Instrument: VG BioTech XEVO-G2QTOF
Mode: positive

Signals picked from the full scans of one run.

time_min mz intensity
1.98 137.060 3.0e2
1.98 138.093 2.9e2
1.98 129.053 2.7e2
1.98 139.002 1.9e2
1.98 468.047 1.7e2
1.98 517.140 1.6e2
1.98 165.042 1.4e2
1.98 412.085 1.3e2
1.98 409.023 1.3e2
1.99 147.065 4.5e2
1.99 467.061 3.8e2
1.99 291.089 2.0e2
2.00 157.050 5.9e2
2.00 426.023 4.6e2
2.00 259.080 2.4e2
2.00 137.057 2.3e2
2.00 780.112 1.5e2
2.00 762.113 1.5e2
2.01 175.084 4.9e2
2.01 139.039 4.9e2
2.01 217.071 3.1e2
2.01 409.046 2.1e2
2.01 426.007 2.0e2
2.01 796.097 1.8e2
2.01 691.192 1.7e2
2.01 781.134 1.7e2
2.03 538.186 1.7e2
2.04 129.055 3.5e2
2.04 410.164 2.6e2
2.04 292.046 2.0e2
2.04 153.054 1.8e2
2.04 605.232 1.6e2
2.04 476.123 1.5e2
2.07 166.087 3.3e2
2.07 371.148 3.0e2
2.07 145.047 2.9e2
2.07 383.146 2.3e2
2.07 111.023 1.5e2
2.07 327.106 1.5e2
2.08 319.050 2.7e2
2.08 339.074 1.4e2
2.08 114.054 1.3e2
2.09 181.051 5.0e2
2.09 182.985 2.6e2
2.09 163.061 1.6e2
2.10 166.071 4.0e2
2.10 181.087 2.8e2
2.10 127.038 2.0e2
2.10 298.111 1.8e2
2.10 128.950 4.4e2
2.10 130.008 1.8e2
2.10 147.068 1.4e2
2.10 153.139 1.4e2
2.10 310.059 1.3e2
2.11 157.999 2.5e2
2.11 306.115 1.4e2
2.11 186.956 2.8e2
2.11 476.132 2.6e2
2.11 158.007 2.5e2
2.11 339.158 2.1e2
2.11 184.987 1.4e2
2.12 190.051 1.8e2
2.12 540.128 1.4e2
2.13 538.134 5.2e2
2.13 85.065 1.3e2
2.13 477.118 1.3e2
2.13 181.049 3.3e2
2.13 506.127 1.4e2
2.14 476.122 2.8e2
2.14 300.144 5.1e2
2.14 476.115 4.0e2
2.14 88.111 2.9e2
2.14 182.119 2.8e2
2.14 352.236 2.5e2
2.15 337.083 2.2e2
2.15 164.042 2.5e2
2.15 173.075 1.9e2
2.18 150.074 4.4e2
2.18 345.138 3.1e2
2.18 127.569 1.3e2
2.18 327.108 5.0e2
2.18 111.041 2.2e2
2.18 154.992 2.1e2
2.19 411.075 5.4e2
2.19 337.094 5.0e2
2.19 147.065 4.8e2
2.19 467.056 3.5e2
2.19 426.032 3.3e2
2.19 182.986 2.6e2
2.19 369.090 1.8e2
2.19 199.992 1.7e2
2.19 157.048 5.9e2
2.19 129.054 5.0e2
2.19 128.953 3.0e2
2.19 372.106 2.6e2
2.19 443.154 2.0e2
2.19 354.094 1.5e2
2.19 353.099 1.3e2
2.22 106.066 2.9e2
2.22 206.050 2.4e2
2.22 451.135 1.9e2
2.22 251.136 1.6e2
2.23 171.990 2.2e2
2.23 291.082 1.9e2
2.23 190.142 1.9e2
2.23 412.070 1.7e2
2.23 129.018 1.5e2
2.24 451.126 1.3e2
2.24 337.090 4.0e2
2.24 206.047 3.5e2
2.24 147.043 3.4e2
2.24 353.091 3.3e2
2.24 467.049 2.7e2
2.24 138.054 2.0e2
2.25 167.070 5.8e2
2.25 164.046 2.6e2
2.25 385.094 2.5e2
2.25 531.121 1.4e2
2.25 84.044 1.4e2
2.26 245.096 2.6e2
2.26 369.079 1.8e2
2.27 385.088 4.9e2
2.27 308.093 2.2e2
2.27 192.067 1.7e2
2.27 153.129 1.4e2
2.27 127.038 4.1e2
2.27 289.091 2.5e2
2.27 485.220 2.1e2
2.27 308.084 2.0e2
2.28 181.048 1.8e2
2.28 103.053 1.5e2
2.29 149.060 4.8e2
2.29 131.050 3.7e2
2.29 307.082 3.0e2
2.29 182.981 2.8e2
2.29 169.980 1.5e2
2.31 361.140 4.8e2
2.31 542.207 3.3e2
2.31 113.964 2.1e2
2.32 158.084 4.0e2
2.32 127.075 3.6e2
2.32 112.017 1.6e2
2.32 171.098 1.3e2
2.33 412.049 1.6e2
2.33 171.996 1.5e2
2.33 358.093 3.3e2
2.33 422.198 2.5e2
2.33 367.143 1.4e2
2.33 181.073 1.3e2
2.33 376.132 1.3e2
2.34 137.059 3.5e2
2.34 154.990 2.6e2
2.36 355.109 2.1e2
2.36 418.171 1.7e2
2.37 158.002 4.7e2
2.37 169.977 3.0e2
2.37 148.060 1.9e2
2.37 476.127 1.8e2
2.37 251.139 2.6e2
2.38 355.148 2.9e2
2.38 184.985 1.9e2
2.38 279.132 1.4e2
2.38 182.961 1.3e2
2.38 385.118 1.8e2
2.39 130.966 5.7e2
2.39 111.020 3.1e2
2.39 320.170 2.4e2
2.39 335.114 1.9e2
2.39 111.984 1.3e2
2.40 128.950 4.9e2
2.40 384.117 3.3e2
2.40 279.140 1.7e2
2.40 147.041 1.6e2
2.40 202.944 1.6e2
2.40 331.081 5.2e2
2.40 113.060 2.9e2
2.40 199.989 2.4e2
2.40 186.961 2.3e2
2.40 112.018 2.2e2
2.40 385.110 2.1e2
2.40 125.060 1.9e2
2.40 200.095 1.4e2
2.40 113.962 2.0e2
2.40 89.507 1.9e2
2.40 125.058 1.6e2
2.40 137.024 1.3e2
2.41 169.980 3.0e2
2.41 308.096 2.5e2
2.41 369.067 1.4e2
2.41 158.118 1.8e2
2.41 709.220 1.7e2
2.41 171.067 1.6e2
2.41 221.603 1.4e2
2.42 127.074 1.4e2
2.42 155.033 3.5e2
2.42 299.138 2.2e2
2.42 154.994 1.9e2
2.42 533.133 1.4e2
2.42 198.600 1.3e2
2.43 186.957 2.5e2
